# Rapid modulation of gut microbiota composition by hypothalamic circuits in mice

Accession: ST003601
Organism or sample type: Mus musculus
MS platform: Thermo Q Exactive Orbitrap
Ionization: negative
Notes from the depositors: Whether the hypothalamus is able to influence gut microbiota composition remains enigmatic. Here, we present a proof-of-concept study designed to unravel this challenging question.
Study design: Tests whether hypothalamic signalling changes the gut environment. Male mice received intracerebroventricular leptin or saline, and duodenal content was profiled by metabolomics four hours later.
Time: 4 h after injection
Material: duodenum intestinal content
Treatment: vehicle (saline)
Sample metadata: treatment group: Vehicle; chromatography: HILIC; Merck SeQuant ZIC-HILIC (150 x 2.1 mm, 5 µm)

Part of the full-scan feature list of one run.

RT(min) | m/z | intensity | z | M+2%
5.58 | 182.9239 | 5.2e4 | - | -
5.58 | 170.9780 | 3.6e4 | - | -
5.58 | 71.7951 | 3.3e4 | - | -
5.63 | 182.9979 | 2.2e5 | - | -
5.63 | 135.0328 | 1.9e5 | - | -
5.63 | 91.9909 | 1.3e5 | - | -
5.63 | 514.3580 | 9.2e4 | - | -
5.63 | 180.0345 | 6.5e4 | - | -
5.63 | 229.0108 | 6.4e4 | - | -
5.63 | 106.0058 | 5.2e4 | - | -
5.63 | 232.9767 | 4.5e4 | - | -
5.69 | 514.3245 | 7.3e5 | 1 | -
5.69 | 514.3166 | 5.2e5 | - | -
5.69 | 514.3363 | 2.5e5 | 1 | -
5.69 | 514.3475 | 1.7e5 | - | -
5.69 | 217.0834 | 1.0e5 | - | -
5.69 | 347.0987 | 9.8e4 | - | -
5.69 | 513.9694 | 7.8e4 | - | -
5.69 | 498.2497 | 4.2e4 | - | -
5.74 | 128.5745 | 4.5e5 | - | -
5.74 | 515.3188 | 2.9e5 | - | -
5.74 | 128.8252 | 1.2e5 | - | -
5.74 | 515.2366 | 8.6e4 | - | -
5.74 | 271.1276 | 7.4e4 | - | -
5.74 | 92.0106 | 3.8e4 | - | -
5.79 | 514.2449 | 8.5e5 | 1 | -
5.79 | 473.1460 | 1.8e5 | - | -
5.79 | 408.0908 | 1.5e5 | - | -
5.85 | 93.0088 | 7.3e5 | - | -
5.85 | 357.0799 | 3.7e5 | - | -
5.85 | 79.9564 | 3.5e4 | - | -
5.90 | 152.9874 | 3.7e5 | - | -
5.90 | 220.9766 | 2.8e5 | - | -
5.90 | 177.0413 | 7.7e4 | - | -
5.90 | 88.0045 | 3.4e4 | - | -
5.95 | 512.3011 | 4.6e5 | - | -
5.95 | 246.9918 | 1.7e5 | - | -
5.95 | 91.0174 | 4.1e4 | - | -
5.95 | 255.0095 | 2.5e4 | - | -
6.01 | 286.0026 | 6.2e5 | - | -
6.01 | 128.0706 | 4.2e5 | - | -
6.01 | 128.3213 | 1.0e5 | - | -
6.01 | 281.2484 | 1.9e4 | - | -
6.06 | 512.2295 | 8.0e5 | - | -
6.06 | 511.9637 | 8.2e4 | - | -
6.06 | 271.9027 | 7.6e4 | - | -
6.06 | 94.0121 | 3.2e4 | - | -
6.06 | 79.9552 | 3.1e4 | - | -
6.06 | 695.4679 | 3.0e4 | - | -
6.12 | 149.0465 | 2.9e5 | - | -
6.12 | 173.0465 | 1.0e5 | - | -
6.12 | 169.0516 | 7.3e4 | - | -
6.12 | 172.0275 | 3.4e4 | - | -
6.17 | 226.9969 | 8.3e5 | - | -
6.17 | 132.8691 | 8.0e5 | - | -
6.17 | 68.9958 | 7.1e5 | - | -
6.17 | 528.2630 | 4.7e5 | 1 | -
6.17 | 254.0152 | 4.7e5 | - | -
6.17 | 147.0310 | 4.4e5 | - | -
6.17 | 134.8664 | 4.0e5 | - | -
6.17 | 146.0293 | 2.7e5 | - | -
6.17 | 150.9989 | 2.0e5 | - | -
6.17 | 231.9319 | 1.6e5 | - | -
6.17 | 173.0576 | 1.4e5 | - | -
6.17 | 103.0048 | 1.2e5 | - | -
6.17 | 170.9437 | 1.1e5 | - | -
6.17 | 71.0139 | 9.2e4 | - | -
6.17 | 163.0623 | 8.9e4 | - | -
6.17 | 139.0049 | 3.1e4 | - | -
6.17 | 182.0468 | 2.6e4 | - | -
6.23 | 199.0385 | 7.4e5 | - | -
6.23 | 555.2736 | 4.7e5 | - | -
6.23 | 247.0935 | 3.5e5 | - | -
6.23 | 762.3881 | 3.0e5 | - | -
6.23 | 706.3133 | 1.7e5 | 1 | -
6.23 | 92.9755 | 7.9e4 | - | -
6.23 | 453.2855 | 4.4e4 | - | -
6.23 | 73.9708 | 4.3e4 | - | -
6.23 | 82.9465 | 3.9e4 | - | -
6.28 | 265.1475 | 3.7e4 | - | -
6.28 | 85.0299 | 3.0e4 | - | -
6.28 | 228.9022 | 2.5e4 | - | -
6.34 | 327.1120 | 1.0e5 | - | -
6.34 | 509.2882 | 8.8e4 | - | -
6.34 | 91.0195 | 3.8e4 | - | -
6.34 | 165.0567 | 3.7e4 | - | -
6.39 | 68.9956 | 4.9e5 | - | -
6.39 | 507.2731 | 3.7e5 | - | -
6.39 | 333.0286 | 1.5e5 | - | -
6.39 | 723.3835 | 9.7e4 | - | -
6.39 | 515.2256 | 4.7e4 | - | -
6.39 | 388.9695 | 3.7e4 | - | -
6.39 | 138.0209 | 3.3e4 | - | -
6.39 | 114.9911 | 3.1e4 | - | -
6.39 | 160.0626 | 2.8e4 | - | -
6.39 | 115.0413 | 2.7e4 | - | -
6.45 | 128.5745 | 4.7e5 | - | -
6.45 | 528.2987 | 3.9e5 | - | -
6.45 | 774.5469 | 3.8e5 | 1 | -
6.45 | 182.9829 | 2.6e5 | - | -
6.45 | 228.0553 | 2.4e5 | - | -
6.45 | 90.9812 | 2.1e5 | - | -
6.45 | 216.0994 | 1.7e5 | - | -
6.45 | 125.0368 | 5.6e4 | - | -
6.45 | 778.5785 | 5.0e4 | - | -
6.45 | 239.0776 | 3.5e4 | - | -
6.45 | 168.9821 | 2.9e4 | - | -
6.50 | 483.2727 | 4.8e5 | - | -
6.50 | 746.5151 | 3.2e5 | 1 | -
6.50 | 704.2984 | 2.6e5 | - | -
6.50 | 750.5475 | 2.4e5 | 1 | -
6.50 | 748.5317 | 1.5e5 | 1 | -
6.50 | 197.0675 | 1.3e5 | - | -
6.50 | 140.9875 | 9.3e4 | - | -
6.50 | 168.0346 | 7.5e4 | - | -
6.50 | 151.0623 | 7.1e4 | - | -
6.56 | 722.5147 | 4.7e5 | - | -
6.56 | 189.0048 | 2.8e5 | - | -
6.61 | 790.5415 | 4.3e5 | 1 | -
6.61 | 885.5522 | 3.4e5 | 1 | -
6.61 | 762.5109 | 3.3e5 | - | -
6.61 | 764.5264 | 2.9e5 | - | -
6.61 | 144.0313 | 1.1e5 | - | -
6.67 | 738.5091 | 7.1e5 | 1 | -
6.67 | 151.0272 | 2.7e5 | - | -
6.67 | 857.5222 | 2.1e5 | 1 | -
6.73 | 740.5245 | 7.4e5 | - | -
6.78 | 714.5096 | 8.1e5 | 1 | -
6.78 | 80.9655 | 1.2e5 | - | -
6.78 | 102.0206 | 5.1e4 | - | -
6.84 | 270.7441 | 4.7e4 | - | -
6.89 | 833.5195 | 8.1e5 | 1 | 19
6.89 | 861.5528 | 5.6e5 | 1 | 20
6.89 | 91.9905 | 2.7e5 | - | -
6.89 | 513.9740 | 2.5e5 | - | -
6.89 | 271.1272 | 1.3e5 | - | -
6.89 | 514.5866 | 1.2e5 | - | -
6.89 | 79.9564 | 6.2e4 | - | -
6.89 | 79.9546 | 4.6e4 | - | -
6.89 | 90.9857 | 3.8e4 | - | -
6.95 | 128.8252 | 3.4e5 | - | -
6.95 | 496.2711 | 1.2e5 | - | -
6.95 | 498.2496 | 7.4e4 | - | -
6.95 | 129.0736 | 6.0e4 | - | -
7.00 | 229.0049 | 1.4e5 | - | -
7.00 | 79.9549 | 7.1e4 | - | -
7.05 | 313.0236 | 5.9e5 | - | -
7.05 | 476.2778 | 5.2e5 | - | -
7.05 | 706.3138 | 4.4e5 | - | -
7.05 | 723.9810 | 1.8e5 | - | -
7.05 | 433.2359 | 1.4e5 | - | -
7.05 | 218.0496 | 1.1e5 | - | -
7.05 | 437.2674 | 7.1e4 | - | -
7.11 | 112.9891 | 7.6e5 | - | -
7.11 | 243.1715 | 6.2e5 | - | -
7.11 | 168.0676 | 5.3e5 | 1 | -
7.11 | 134.8665 | 5.0e5 | - | -
7.11 | 230.9984 | 2.6e5 | - | -
7.11 | 210.9838 | 2.5e5 | - | -
7.11 | 136.8644 | 2.2e5 | - | -
7.11 | 337.0412 | 2.0e5 | - | -
7.11 | 257.0780 | 1.8e5 | - | -
7.11 | 169.0153 | 1.2e5 | - | -
7.16 | 191.0206 | 8.7e5 | - | -
7.16 | 281.0513 | 7.3e5 | - | -
7.16 | 305.0125 | 6.9e5 | - | -
7.16 | 86.0001 | 6.2e5 | - | -
7.16 | 325.0413 | 6.2e5 | 1 | -
7.16 | 318.9630 | 5.9e5 | - | -
7.16 | 85.0300 | 5.5e5 | - | -
7.16 | 320.9598 | 3.9e5 | - | -
7.16 | 297.0463 | 3.8e5 | - | -
7.16 | 409.2360 | 1.6e5 | - | -
7.16 | 83.0142 | 1.4e5 | - | -
7.16 | 144.9930 | 1.2e5 | - | -
7.16 | 61.9863 | 1.2e5 | - | -
7.16 | 276.0359 | 1.0e5 | - | -
7.16 | 100.0131 | 9.7e4 | - | -
7.16 | 295.0308 | 8.3e4 | - | -
7.16 | 354.9213 | 7.2e4 | - | -
7.16 | 63.5051 | 5.8e4 | - | -
7.16 | 118.0173 | 3.9e4 | - | -
7.16 | 127.9406 | 3.0e4 | - | -
7.22 | 68.9958 | 8.5e5 | - | -
7.22 | 71.0139 | 4.1e5 | - | -
7.22 | 135.9722 | 3.5e5 | - | -
7.22 | 180.8140 | 3.4e5 | - | -
7.22 | 168.0148 | 2.8e5 | - | -
7.22 | 221.0306 | 1.6e5 | - | -
7.22 | 161.0103 | 9.7e4 | - | -
7.22 | 121.0056 | 8.9e4 | - | -
7.22 | 340.2244 | 8.6e4 | - | -
7.22 | 126.0210 | 7.2e4 | - | -
7.22 | 204.0885 | 5.8e4 | - | -
7.22 | 162.8951 | 5.3e4 | - | -
7.22 | 63.9926 | 4.7e4 | - | -
7.22 | 175.0034 | 3.2e4 | - | -
7.22 | 121.0420 | 2.7e4 | - | -
7.27 | 126.9237 | 8.0e5 | - | -
7.27 | 224.7634 | 7.1e5 | - | -
